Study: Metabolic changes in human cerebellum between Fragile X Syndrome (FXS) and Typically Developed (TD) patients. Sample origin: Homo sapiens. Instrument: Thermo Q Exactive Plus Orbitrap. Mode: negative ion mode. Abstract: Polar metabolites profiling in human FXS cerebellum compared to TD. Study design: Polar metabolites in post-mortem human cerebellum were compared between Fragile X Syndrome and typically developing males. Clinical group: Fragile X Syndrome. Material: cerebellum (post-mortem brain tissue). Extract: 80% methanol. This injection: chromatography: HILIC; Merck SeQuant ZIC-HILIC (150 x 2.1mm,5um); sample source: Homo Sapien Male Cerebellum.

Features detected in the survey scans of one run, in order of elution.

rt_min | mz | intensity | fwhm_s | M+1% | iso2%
8.32 | 125.006 | 5.2e4 | 12 | - | -
8.32 | 205.922 | 5.1e4 | 12 | - | -
8.32 | 191.019 | 4.4e4 | 33 | - | -
8.32 | 298.024 | 3.9e4 | 9 | - | -
8.32 | 125.004 | 2.9e4 | 13 | - | -
8.32 | 116.923 | 2.7e4 | 9 | - | -
8.32 | 171.946 | 2.6e4 | 7 | - | -
8.32 | 101.034 | 2.5e4 | 41 | - | -
8.32 | 102.018 | 2.1e4 | 7 | - | -
8.32 | 293.062 | 2.0e4 | 13 | - | -
8.32 | 199.933 | 2.0e4 | 9 | - | -
8.32 | 199.097 | 1.8e4 | 12 | - | -
8.33 | 273.943 | 1.4e5 | 16 | 18 | -
8.33 | 322.022 | 2.9e4 | 10 | - | -
8.33 | 418.001 | 2.5e4 | 9 | - | -
8.35 | 129.018 | 1.4e5 | 16 | - | -
8.35 | 132.056 | 1.3e5 | 10 | - | -
8.35 | 85.028 | 8.3e4 | 206 | - | -
8.35 | 466.124 | 7.5e4 | 13 | - | -
8.35 | 148.051 | 7.3e4 | 12 | - | -
8.35 | 91.029 | 5.9e4 | 17 | - | -
8.35 | 335.943 | 4.9e4 | 12 | - | -
8.35 | 120.056 | 4.5e4 | 20 | - | -
8.35 | 122.035 | 4.3e4 | 9 | - | -
8.35 | 99.007 | 4.3e4 | 17 | - | -
8.35 | 136.050 | 4.3e4 | 13 | - | -
8.35 | 241.917 | 3.9e4 | 15 | - | -
8.35 | 150.066 | 3.8e4 | 6 | - | -
8.35 | 95.024 | 3.6e4 | 15 | - | -
8.35 | 308.956 | 3.4e4 | 13 | - | -
8.35 | 110.035 | 3.2e4 | 7 | - | -
8.35 | 137.035 | 3.1e4 | 13 | - | -
8.35 | 187.061 | 2.5e4 | 7 | - | -
8.35 | 317.993 | 2.3e4 | 12 | - | -
8.35 | 229.972 | 2.2e4 | 10 | - | -
8.35 | 199.850 | 2.2e4 | 17 | - | -
8.35 | 253.031 | 2.2e4 | 9 | - | -
8.35 | 225.089 | 2.1e4 | 4 | - | -
8.35 | 482.093 | 1.9e4 | 13 | - | -
8.35 | 455.030 | 1.9e4 | 9 | - | -
8.35 | 370.930 | 2.5e4 | 12 | - | -
8.37 | 133.991 | 1.2e5 | 10 | - | -
8.37 | 163.999 | 7.5e4 | 16 | - | -
8.37 | 197.937 | 4.0e4 | 17 | - | -
8.37 | 113.034 | 3.8e4 | 26 | - | -
8.37 | 314.041 | 3.0e4 | 16 | - | -
8.37 | 172.142 | 2.5e4 | 39 | - | -
8.37 | 313.051 | 1.8e4 | 12 | - | -
8.40 | 132.899 | 1.9e4 | 7 | - | -
8.40 | 278.043 | 2.4e4 | 11 | - | -
8.42 | 100.984 | 1.5e5 | 17 | - | -
8.45 | 272.884 | 4.3e4 | 25 | - | -
8.45 | 340.796 | 3.2e4 | 21 | 12 | -
8.45 | 90.026 | 2.3e4 | 28 | - | -
8.45 | 187.905 | 1.8e4 | 13 | - | -
8.47 | 341.109 | 1.1e5 | 18 | 14 | -
8.47 | 136.051 | 3.8e4 | 9 | - | -
8.47 | 92.024 | 3.8e4 | 6 | - | -
8.47 | 204.976 | 3.4e4 | 20 | - | -
8.47 | 153.027 | 3.4e4 | 10 | - | -
8.47 | 190.858 | 3.0e4 | 18 | - | -
8.47 | 99.044 | 2.4e4 | 36 | - | -
8.47 | 111.044 | 1.8e4 | 20 | - | -
8.49 | 95.979 | 4.5e4 | 65 | - | -
8.49 | 202.890 | 2.4e4 | 12 | - | -
8.49 | 182.864 | 2.3e4 | 15 | - | -
8.49 | 127.039 | 2.2e4 | 13 | - | -
8.49 | 302.022 | 1.9e4 | 10 | - | -
8.49 | 142.050 | 1.8e4 | 13 | - | -
8.49 | 256.846 | 1.7e4 | 19 | - | -
8.52 | 76.969 | 7.8e4 | 267 | - | -
8.52 | 240.887 | 3.5e4 | 9 | - | -
8.52 | 216.869 | 2.7e4 | 13 | - | -
8.52 | 244.906 | 2.2e4 | 9 | - | -
8.52 | 334.798 | 2.1e4 | 14 | - | -
8.52 | 141.055 | 2.0e4 | 23 | - | -
8.52 | 201.113 | 1.9e4 | 9 | - | -
8.52 | 197.154 | 1.8e4 | 10 | - | -
8.52 | 164.863 | 1.8e4 | 13 | - | -
8.54 | 90.922 | 1.1e5 | 42 | - | -
8.54 | 168.910 | 1.9e4 | 13 | - | -
8.54 | 172.957 | 1.8e4 | 19 | - | -
8.57 | 200.895 | 4.4e4 | 18 | - | -
8.57 | 144.066 | 4.3e4 | 16 | - | -
8.57 | 206.046 | 4.2e4 | 12 | - | -
8.57 | 156.920 | 3.7e4 | 19 | - | -
8.57 | 204.913 | 3.4e4 | 13 | - | -
8.57 | 210.038 | 3.2e4 | 10 | - | -
8.57 | 175.985 | 2.7e4 | 9 | - | -
8.57 | 94.925 | 2.4e4 | 31 | - | -
8.57 | 188.939 | 2.4e4 | 10 | - | -
8.57 | 228.932 | 2.2e4 | 9 | - | -
8.59 | 195.905 | 1.9e5 | 25 | - | -
8.59 | 104.034 | 1.2e5 | 4 | - | -
8.59 | 201.906 | 4.5e4 | 19 | - | -
8.59 | 122.966 | 3.8e4 | 18 | - | -
8.59 | 170.045 | 3.2e4 | 13 | - | -
8.59 | 162.959 | 3.2e4 | 12 | - | -
8.59 | 172.105 | 3.0e4 | 18 | - | -
8.59 | 116.923 | 2.9e4 | 16 | - | -
8.59 | 144.915 | 2.5e4 | 57 | - | -
8.59 | 194.876 | 2.5e4 | 7 | - | -
8.59 | 166.957 | 2.4e4 | 15 | - | -
8.59 | 214.898 | 2.4e4 | 13 | - | -
8.59 | 199.097 | 2.2e4 | 7 | - | -
8.62 | 116.930 | 6.4e4 | 12 | - | -
8.62 | 138.909 | 4.3e4 | 19 | - | -
8.62 | 182.931 | 2.3e4 | 12 | - | -
8.62 | 133.065 | 2.1e4 | 13 | - | -
8.62 | 93.016 | 1.9e4 | 19 | - | -
8.64 | 238.870 | 1.8e5 | 29 | - | -
8.64 | 234.872 | 1.5e5 | 28 | - | -
8.64 | 237.871 | 1.4e5 | 44 | - | -
8.64 | 118.926 | 1.4e5 | 42 | - | -
8.64 | 147.028 | 3.2e4 | 16 | - | -
8.64 | 355.188 | 2.2e4 | 18 | - | -
8.64 | 200.173 | 2.2e4 | 16 | - | -
8.64 | 138.940 | 1.9e4 | 12 | - | -
8.64 | 241.870 | 1.8e4 | 10 | - | -
8.66 | 161.913 | 1.1e5 | 38 | - | -
8.66 | 189.012 | 6.0e4 | 7 | - | -
8.66 | 404.105 | 5.4e4 | 9 | 19 | -
8.66 | 196.903 | 4.7e4 | 26 | - | -
8.66 | 116.923 | 4.0e4 | 10 | - | -
8.66 | 72.008 | 3.6e4 | 26 | - | -
8.66 | 231.060 | 3.2e4 | 6 | - | -
8.66 | 328.017 | 2.8e4 | 10 | 10 | -
8.66 | 150.001 | 2.7e4 | 13 | - | -
8.66 | 107.049 | 2.5e4 | 36 | - | -
8.66 | 338.795 | 2.3e4 | 22 | - | -
8.66 | 289.966 | 1.9e4 | 7 | - | -
8.69 | 287.982 | 1.3e5 | 16 | 15 | -
8.69 | 239.871 | 9.4e4 | 28 | - | -
8.69 | 236.870 | 8.7e4 | 27 | - | -
8.69 | 200.056 | 6.8e4 | 12 | - | -
8.69 | 223.994 | 3.9e4 | 9 | - | -
8.69 | 177.965 | 3.8e4 | 10 | - | -
8.69 | 141.959 | 3.4e4 | 6 | - | -
8.69 | 106.917 | 2.9e4 | 15 | - | -
8.69 | 459.045 | 2.6e4 | 10 | - | -
8.69 | 166.022 | 2.4e4 | 28 | - | -
8.69 | 328.990 | 2.3e4 | 7 | - | -
8.69 | 97.039 | 2.1e4 | 15 | - | -
8.69 | 254.078 | 1.9e4 | 10 | - | -
8.69 | 116.920 | 1.8e4 | 6 | - | -
8.69 | 302.073 | 1.8e4 | 10 | - | -
8.69 | 242.873 | 7.7e4 | 185 | - | -
8.69 | 379.116 | 1.8e4 | 12 | - | -
8.69 | 328.059 | 1.7e4 | 12 | - | -
8.71 | 130.050 | 1.5e5 | 4 | - | -
8.71 | 115.920 | 1.3e5 | 13 | - | -
8.71 | 231.023 | 9.9e4 | 7 | - | -
8.71 | 208.020 | 8.7e4 | 9 | - | -
8.71 | 146.038 | 7.5e4 | 9 | - | -
8.71 | 307.008 | 7.1e4 | 8 | - | -
8.71 | 192.911 | 6.2e4 | 26 | - | -
8.71 | 159.970 | 4.2e4 | 7 | - | -
8.71 | 337.051 | 3.5e4 | 10 | - | -
8.71 | 203.960 | 3.3e4 | 10 | - | -
8.71 | 441.035 | 2.4e4 | 10 | - | -
8.71 | 309.004 | 2.2e4 | 9 | - | -
8.71 | 183.138 | 2.2e4 | 23 | - | -
8.71 | 126.055 | 2.1e4 | 20 | - | -
8.71 | 278.993 | 2.0e4 | 7 | - | -
8.71 | 470.926 | 1.9e4 | 12 | - | -
8.71 | 170.081 | 1.9e4 | 7 | - | -
8.71 | 273.071 | 1.8e4 | 9 | - | -
8.72 | 301.938 | 2.1e4 | 12 | - | -
8.72 | 375.019 | 2.0e4 | 12 | - | -
8.74 | 84.008 | 2.0e5 | 44 | - | -
8.74 | 74.023 | 1.6e5 | 22 | - | -
8.74 | 99.925 | 1.4e5 | 42 | - | -
8.74 | 165.959 | 1.0e5 | 10 | - | -
8.74 | 353.037 | 5.8e4 | 8 | - | -
8.74 | 146.053 | 4.6e4 | 13 | - | -
8.74 | 236.030 | 4.4e4 | 10 | - | -
8.74 | 188.067 | 3.0e4 | 7 | - | -
8.74 | 276.998 | 2.9e4 | 9 | - | -
8.74 | 217.854 | 2.8e4 | 10 | - | -
8.74 | 285.948 | 2.7e4 | 16 | - | -
8.74 | 391.862 | 2.5e4 | 8 | - | -
8.74 | 405.066 | 2.5e4 | 10 | - | -
8.74 | 146.035 | 2.4e4 | 15 | - | -
8.74 | 172.142 | 2.1e4 | 6 | - | -
8.74 | 386.131 | 2.0e4 | 9 | - | -
8.74 | 227.960 | 1.4e5 | 8 | - | -
8.74 | 386.975 | 2.5e4 | 9 | - | -
8.74 | 371.999 | 2.0e4 | 12 | - | -
8.74 | 406.002 | 1.8e4 | 9 | - | -
8.76 | 184.970 | 1.7e5 | 10 | - | -
8.76 | 246.971 | 1.7e5 | 8 | 23 | -
8.76 | 371.001 | 1.5e5 | 8 | - | -
8.76 | 337.063 | 1.2e5 | 9 | 11 | -
8.76 | 243.977 | 1.1e5 | 7 | - | -
8.76 | 181.976 | 9.0e4 | 9 | - | -
8.76 | 331.055 | 8.7e4 | 10 | 18 | 6
8.76 | 202.980 | 7.2e4 | 12 | - | -
8.76 | 372.996 | 6.3e4 | 8 | - | -
8.76 | 285.964 | 6.3e4 | 12 | - | -
8.76 | 215.960 | 5.8e4 | 9 | - | -
